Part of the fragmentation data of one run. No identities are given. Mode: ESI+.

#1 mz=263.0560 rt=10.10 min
strong (>30%): 245.071
medium (5-30%): 246.069 217.085 261.125 247.084 244.918 160.105 217.035 150.078 218.065 144.950 243.091 233.999 210.037 244.075 221.149 170.120 213.026

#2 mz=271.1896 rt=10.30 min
strong (>30%): 195.139 149.135
medium (5-30%): 151.148 109.103 255.158 167.142 107.084 125.097 121.100 168.147 169.087 191.152 137.094 137.052 151.115 139.081 139.101 98.060 154.096 177.120 191.136 153.134

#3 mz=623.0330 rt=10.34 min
strong (>30%): 623.033 540.006
medium (5-30%): 558.018 477.988 475.995 455.988 393.970 415.976 331.956 541.008 413.976 351.962 395.967 457.979 478.989 353.956 289.942
weak (<5%): 391.975 269.936 309.951 287.944 267.940

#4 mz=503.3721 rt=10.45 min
strong (>30%): 152.056 486.346 503.379
medium (5-30%): 487.333 163.148 153.039 335.253 225.161 165.159 360.163 463.273 229.051 455.238 253.045 265.135 501.192 337.112 361.837 186.080 403.330 186.012 462.296

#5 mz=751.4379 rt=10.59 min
strong (>30%): 437.193
medium (5-30%): 749.264 438.199
weak (<5%): 335.228 129.055 438.160 523.251 319.221 297.075 254.167 385.211 603.120 712.426 337.196 196.891 270.146 336.235 749.010 541.850 748.365 135.976 451.003

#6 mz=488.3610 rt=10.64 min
strong (>30%): 137.046 136.062
medium (5-30%): 317.276 135.077 209.187 415.202 110.040 444.367 157.126 212.179 446.350 175.144 226.173 294.155 136.180 472.332 243.007 387.860 401.053 119.088 166.077 353.320

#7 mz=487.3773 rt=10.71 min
strong (>30%): 136.063 137.046 487.378
medium (5-30%): 471.337 119.086 335.293 142.123 444.366 336.301 124.118 219.005 472.360 133.064 221.082 339.115 167.019 110.033 317.093 249.089 283.075 109.110 240.054

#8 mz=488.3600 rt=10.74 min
strong (>30%): 137.046 471.334
medium (5-30%): 472.336 136.061 488.363 138.047
weak (<5%): 110.036 470.349 335.293 444.347 445.339 317.280 226.178

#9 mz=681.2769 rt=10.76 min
strong (>30%): 681.277
medium (5-30%): 591.278 635.276 437.198 269.131 229.052 593.294 653.270 289.099 327.151 592.283 455.251 265.112 121.034 252.092
weak (<5%): 249.093 145.078 322.197 325.190 287.164 208.098 220.165

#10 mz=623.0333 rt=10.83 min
strong (>30%): 623.034 540.006 477.988 558.018
medium (5-30%): 393.971 455.988 415.972 331.954 475.989 413.975 329.960 541.005 289.943 353.960 395.961
weak (<5%): 373.962 247.932 351.966 457.977 333.955 269.934 290.931

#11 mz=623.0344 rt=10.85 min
strong (>30%): 623.033 540.007 477.988 558.018
medium (5-30%): 393.970 475.992 413.979 455.989 331.953 415.975 541.010 289.946 351.961 457.988 309.950 353.957 395.963
weak (<5%): 329.957 287.947 245.939 269.939 292.923

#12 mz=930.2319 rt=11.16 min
strong (>30%): 930.232 357.070 355.071 356.071 299.064 371.102 359.030 373.103
medium (5-30%): 430.087 431.085 360.029 429.090 285.009 361.023 374.087 301.060 362.021 300.065 372.107 358.070 225.042 432.085

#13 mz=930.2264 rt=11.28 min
strong (>30%): 930.229 357.070 355.070 356.071 373.097 359.026
medium (5-30%): 372.103 361.025 299.062 371.101 431.091 301.059 360.028 447.120 359.066 167.052 375.081 223.065 300.059 430.092 298.080 285.012

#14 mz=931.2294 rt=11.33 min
strong (>30%): 929.218 931.226 357.069 355.069
medium (5-30%): 356.072 361.023 372.099 358.064 300.061 223.065 371.098 373.098 299.059 360.035 167.057 359.024 359.065 301.058 362.026 431.081 376.095 287.000

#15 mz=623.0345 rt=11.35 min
strong (>30%): 623.032 540.006 477.991 558.018
medium (5-30%): 393.971 475.993 455.987 541.007 415.969 413.980 331.950 351.963 289.944 373.966 329.958 333.949 559.017 309.956
weak (<5%): 416.954 478.993 411.974 269.939

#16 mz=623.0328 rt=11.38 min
strong (>30%): 623.034 540.004 477.989 558.017
medium (5-30%): 475.991 393.969 455.988 415.971 413.974 541.010 331.954 351.959 457.982 291.936 269.935 289.946 352.940 333.948 274.937 478.988
weak (<5%): 349.962 559.033

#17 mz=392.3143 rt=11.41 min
strong (>30%): 392.311
medium (5-30%): 250.178 236.160 264.192 251.173 149.022 390.299 105.034 105.074 127.076 137.098 265.196 168.058 223.061 328.225 189.035 349.153 371.238 315.181 109.101 371.190 275.194

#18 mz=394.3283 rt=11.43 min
strong (>30%): 394.327 392.312 236.161
medium (5-30%): 250.182 336.227 182.122 223.108 392.768 286.226
weak (<5%): 247.197 318.112 356.144 132.977 193.134 174.989 266.102 221.150 270.963 280.149 194.075 223.053 135.114

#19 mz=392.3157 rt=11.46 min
strong (>30%): 392.316
medium (5-30%): 225.045 390.301 250.186 237.162 223.075 250.166
weak (<5%): 301.962 193.084 347.253 171.153 153.091 199.144 350.202 189.148 165.131 123.093 177.085 232.136 288.236 249.108 291.161

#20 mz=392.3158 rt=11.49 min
strong (>30%): 392.311
medium (5-30%): 390.292 179.176 113.058 119.084 373.092 107.086 301.052 389.307 177.160 307.042 173.117 335.149 251.177 247.175 175.111 179.139 224.159 229.028 125.024 225.044 335.274

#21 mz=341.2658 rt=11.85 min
strong (>30%): 341.264
medium (5-30%): 193.203 135.097 151.143 113.052 109.100 300.202 163.147 178.091 163.074 294.180 248.205 161.100 289.258
weak (<5%): 180.113 231.088 204.160 205.123 149.030 223.094 167.100 325.243

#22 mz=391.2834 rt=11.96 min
strong (>30%): 391.280
medium (5-30%): 389.305 389.251 225.042 333.209 389.214 161.133 235.134 333.289 107.090 209.028 213.181 261.085 264.137 317.166 266.932 314.190 373.199 273.100 147.004 149.025 259.166

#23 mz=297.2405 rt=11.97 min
strong (>30%): 297.238
medium (5-30%): 265.016 95.083 179.070 283.051 111.080 237.109 194.115 183.097 295.214 295.306 165.130 195.048 132.063 171.023 138.076 165.164 239.094 207.045 219.206 228.138 97.101

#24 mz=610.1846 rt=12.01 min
strong (>30%): 355.069 299.060 285.008 239.094
medium (5-30%): 167.055 356.068 357.066 418.993 344.977 281.050 415.038 221.080 303.017 268.977 149.045 225.043 400.983 419.996 240.094 241.094 373.084 300.063

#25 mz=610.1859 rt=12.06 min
strong (>30%): 355.070 239.096 299.063 285.011 356.072
medium (5-30%): 167.056 418.997 240.096 303.021 357.069 400.983 281.051 300.061 415.037 221.085 267.001 286.011 149.046 344.980 419.998 373.081 420.995

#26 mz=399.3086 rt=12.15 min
strong (>30%): 399.307
medium (5-30%): 336.230
weak (<5%): 310.328 291.141 291.175 212.201 189.084 353.280 397.209 211.100 237.112 273.081 300.292 331.167 397.397 149.093 188.027 268.228 124.046 295.147 176.971 269.138

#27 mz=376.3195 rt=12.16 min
strong (>30%): 376.319
medium (5-30%): 374.300
weak (<5%): 201.121 133.104 318.201 165.013 219.143 152.069 299.197 250.139 136.988 179.081 229.125 107.085 318.178 319.114 319.224 334.234 291.201 279.066 193.155 259.194

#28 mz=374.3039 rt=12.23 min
strong (>30%): 374.303
medium (5-30%): 247.012 105.040 317.206 334.186 215.107 191.055 372.300 229.030
weak (<5%): 319.174 329.273 271.198 144.040 223.145 255.231 292.266 109.068 139.111 226.106 137.132 210.081 304.065

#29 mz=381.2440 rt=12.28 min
strong (>30%): 234.113 291.171 336.230 381.240 292.172
medium (5-30%): 236.127 279.173 365.333 206.115 193.084 379.176 295.193 209.134 336.324 280.181 337.240 178.088 295.111 196.069 270.283 322.206 308.230

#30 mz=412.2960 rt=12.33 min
strong (>30%): 376.318
medium (5-30%): 377.323
weak (<5%): 378.322

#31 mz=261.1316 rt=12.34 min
strong (>30%): 261.133
medium (5-30%): 109.101 207.103 107.066 123.077 247.012 242.133 168.096

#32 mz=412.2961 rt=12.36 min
strong (>30%): 376.317
medium (5-30%): 377.320

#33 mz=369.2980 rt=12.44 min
strong (>30%): 369.297 286.092
medium (5-30%): 308.296 287.097 309.294 367.188 195.033 179.074 196.041 279.120 192.103 309.266 322.182 291.169 123.074 309.164 149.129
weak (<5%): 321.038 99.043 168.069 237.159 293.147

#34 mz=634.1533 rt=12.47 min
strong (>30%): 634.150 357.067 356.071 358.067
medium (5-30%): 225.050 223.067 301.065 359.068 287.008 302.060 286.011 361.029 224.065 355.072 299.063 300.062 227.039 375.087 228.046 373.098 360.028 362.029

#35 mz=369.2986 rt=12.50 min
strong (>30%): 369.294
medium (5-30%): 267.170 311.107 307.155 223.089 286.088 311.150 177.090 301.204 168.100 179.067 123.034 184.029 367.303 253.098 293.248 285.018 292.113 299.195 121.060 138.137 180.101

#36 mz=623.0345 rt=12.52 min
strong (>30%): 540.008 623.034 477.989 558.016
medium (5-30%): 415.972 455.995 393.973 331.961 621.431 475.998 478.986 560.528 291.944 351.967 309.956 269.939 289.951 373.962 413.982 168.010 541.003 204.971

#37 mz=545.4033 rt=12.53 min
strong (>30%): 545.402 305.138
medium (5-30%): 193.009 209.076 179.071 543.326 323.142 481.272 95.089 109.068 443.328 101.071 461.245 292.189 425.145 188.910 376.324 511.264 282.101 285.168 543.409 389.300

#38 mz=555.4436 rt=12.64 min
strong (>30%): 136.061 487.375 204.123
medium (5-30%): 335.295 552.629 555.442 148.060 223.061 137.064 299.062 488.363 124.048 335.326 303.027 167.057 225.035 179.188 141.128 165.168 211.085 174.135 177.113

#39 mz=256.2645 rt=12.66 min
strong (>30%): 256.263
medium (5-30%): 155.069 212.129 154.086 172.170
weak (<5%): 183.104 200.199 230.108 114.095 214.224 154.049 210.119 225.098 211.115 227.020 103.093 212.239 240.152 102.089 130.115 158.151 213.145

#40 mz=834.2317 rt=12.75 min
strong (>30%): 355.068 223.064 299.061 356.069 371.102
medium (5-30%): 359.029 225.043 372.102 373.090 429.084 285.005 300.058 357.063 281.053 430.088 297.080 445.116 167.056 360.027 227.026 226.044 267.000

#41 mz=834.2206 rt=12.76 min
strong (>30%): 355.071 299.062 371.104 223.064 359.031
medium (5-30%): 356.068 429.090 225.045 285.013 300.065 357.068 281.050 297.083 372.103 301.058 373.095 303.018 445.118 167.055 224.062 286.011 430.086

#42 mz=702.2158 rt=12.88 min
strong (>30%): 355.070 359.030 299.063 223.062 356.074
medium (5-30%): 300.060 357.066 429.089 225.044 373.090 281.051 224.065 371.099 341.017 360.032 303.018 167.056 285.003 301.058 297.086 361.024 445.116

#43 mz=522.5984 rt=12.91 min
strong (>30%): 522.596
weak (<5%): 519.346 520.342 271.318 110.112 475.391 99.116 313.272 130.163 223.101 276.209 268.137 296.129 150.100 194.055 295.118 163.105 265.113 351.184 449.290 199.084 384.362

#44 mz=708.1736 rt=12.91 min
strong (>30%): 708.169 357.069 373.100
medium (5-30%): 356.073 358.070 355.069 361.028 432.086 431.086 299.062 225.061 223.064 374.096 301.060 372.100 300.063 359.028 297.084 362.028 371.098 430.091 359.059

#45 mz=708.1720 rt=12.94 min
strong (>30%): 708.169 357.066 358.068 299.064 356.071 301.059
medium (5-30%): 355.070 361.026 300.061 360.027 359.068 225.056 223.062 302.062 224.068 359.026 362.022 287.005 431.085 285.011 167.055 363.022

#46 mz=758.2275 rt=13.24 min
strong (>30%): 299.059 359.031 239.094 355.072
medium (5-30%): 281.055 167.055 300.062 504.104 503.096 415.049 225.042 301.060 429.086 417.032 360.026 357.073 247.013 344.979 430.093 431.086 147.068 361.018

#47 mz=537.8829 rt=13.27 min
strong (>30%): 282.278 299.306
medium (5-30%): 283.286 281.292 133.087 299.338 210.122 420.332 535.239 285.049 107.049 305.196 503.333 535.442 179.183 300.311 433.300 481.213 144.983 195.098 409.217 282.712

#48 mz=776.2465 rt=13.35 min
strong (>30%): 355.070 299.061 359.029 371.099 356.067
medium (5-30%): 285.007 429.087 357.074 360.025 225.043 223.063 281.052 239.097 430.080 286.997 373.081 372.103 268.980 286.012 297.078 224.059 358.064

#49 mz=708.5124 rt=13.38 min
strong (>30%): 495.267 607.395 551.325 663.458 664.457
medium (5-30%): 608.392 552.348 496.269 439.208 497.266 182.194 387.146 496.332 123.113 495.413 235.124 224.063 311.263 489.396 609.396 131.037 178.970

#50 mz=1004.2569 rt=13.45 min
strong (>30%): 355.070 357.069 356.071 371.100 359.029 373.098 299.062 372.101 431.086
medium (5-30%): 361.025 429.089 1004.245 360.030 430.089 300.063 358.069 223.065 301.058 285.010 445.122 447.118 446.121

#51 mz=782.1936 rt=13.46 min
strong (>30%): 782.186 355.069 299.063 357.069 356.070
medium (5-30%): 361.028 358.067 301.061 287.009 373.097 167.054 371.099 360.029 431.082 300.062 223.066 359.028 432.086 359.067 302.057 375.086 225.048

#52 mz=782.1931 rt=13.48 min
strong (>30%): 782.189 357.066 355.070 299.064 356.070 361.027
medium (5-30%): 225.061 301.060 223.062 300.062 358.065 285.010 359.031 431.085 373.098 371.101 287.006 360.030 227.043 226.039 225.039 374.096

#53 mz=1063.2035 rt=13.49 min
strong (>30%): 1003.251 1005.243 1004.246 1006.251 1007.247
medium (5-30%): 1008.244 1063.200 1061.193 239.103 167.056 299.062 168.080 1007.423 542.151
weak (<5%): 355.077 421.949 514.276 475.079 285.120 563.081 359.190 1005.152

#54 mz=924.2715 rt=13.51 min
strong (>30%): 355.071 359.032 299.062
medium (5-30%): 239.096 429.085 356.071 223.064 371.110 360.032 167.055 225.045 373.084 549.027 300.069 623.055 445.125 415.029 534.976 357.075 297.083 221.081 416.040

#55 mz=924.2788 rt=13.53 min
strong (>30%): 355.069 239.093 356.071 299.057 429.085 371.103 359.027 373.081
medium (5-30%): 167.056 281.054 534.969 549.016 357.066 711.110 221.083 223.074 225.045 285.004 360.027 295.099 729.129 301.058

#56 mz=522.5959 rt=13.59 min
strong (>30%): 522.594
medium (5-30%): 251.124 520.572 196.102 235.133 277.170 115.076 195.060 461.239 472.299 149.098 197.079 193.083 215.119 297.129 297.154 305.151 367.169 224.145 353.145 462.355 475.242

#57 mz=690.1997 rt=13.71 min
strong (>30%): 361.026 360.026 362.026 357.067 239.095 431.087 359.027 432.086 356.072 241.092
medium (5-30%): 240.096 225.042 301.060 167.055 430.092 227.040 358.068 433.089 169.052 355.070 226.045 299.062

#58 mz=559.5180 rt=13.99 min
strong (>30%): 559.518
medium (5-30%): 515.311 179.104 557.471 391.214
weak (<5%): 557.412 216.928 356.272 131.009 150.062 447.294 435.914 251.134 184.972 251.033 132.989 382.986 391.104 404.241 347.208 381.144 104.989

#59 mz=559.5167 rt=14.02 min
strong (>30%): 559.519
medium (5-30%): 557.490 218.926
weak (<5%): 383.008 556.479 252.087 176.073 203.115 240.984 216.931 182.023 365.019 457.399 131.008 287.168 226.947 160.977 246.077 258.900 557.422 336.887 251.041

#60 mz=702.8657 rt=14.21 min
strong (>30%): 226.951
medium (5-30%): 158.964 362.927 430.913
weak (<5%): 294.936 227.956

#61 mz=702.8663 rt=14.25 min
strong (>30%): 226.951
medium (5-30%): 158.964 140.068 362.925 294.940
weak (<5%): 228.954 227.961 326.264 216.923 232.902 700.598 636.961 251.022 451.209

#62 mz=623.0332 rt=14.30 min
strong (>30%): 623.032 540.006 477.991 558.017
medium (5-30%): 475.993 455.987 393.970 541.006 413.971 331.956 373.969 415.973 351.955 352.940 457.982 391.978
weak (<5%): 269.936 478.992 539.950 291.940 287.946 125.994

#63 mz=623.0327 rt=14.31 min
strong (>30%): 623.031 540.008 477.991
medium (5-30%): 558.020 475.994 455.988 393.972 413.980 331.958 541.009 478.990 351.964 269.941 395.964
weak (<5%): 289.951 415.970 373.974 247.931 204.973 457.976 559.023 227.994

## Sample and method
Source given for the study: Colostethus panamansis
Acquired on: maXis
Study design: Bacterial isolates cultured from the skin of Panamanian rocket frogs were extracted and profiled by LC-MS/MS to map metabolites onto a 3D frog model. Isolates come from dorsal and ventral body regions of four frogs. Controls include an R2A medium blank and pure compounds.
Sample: extract: ethyl acetate; setting: ventral skin; medium: R2A broth
Study: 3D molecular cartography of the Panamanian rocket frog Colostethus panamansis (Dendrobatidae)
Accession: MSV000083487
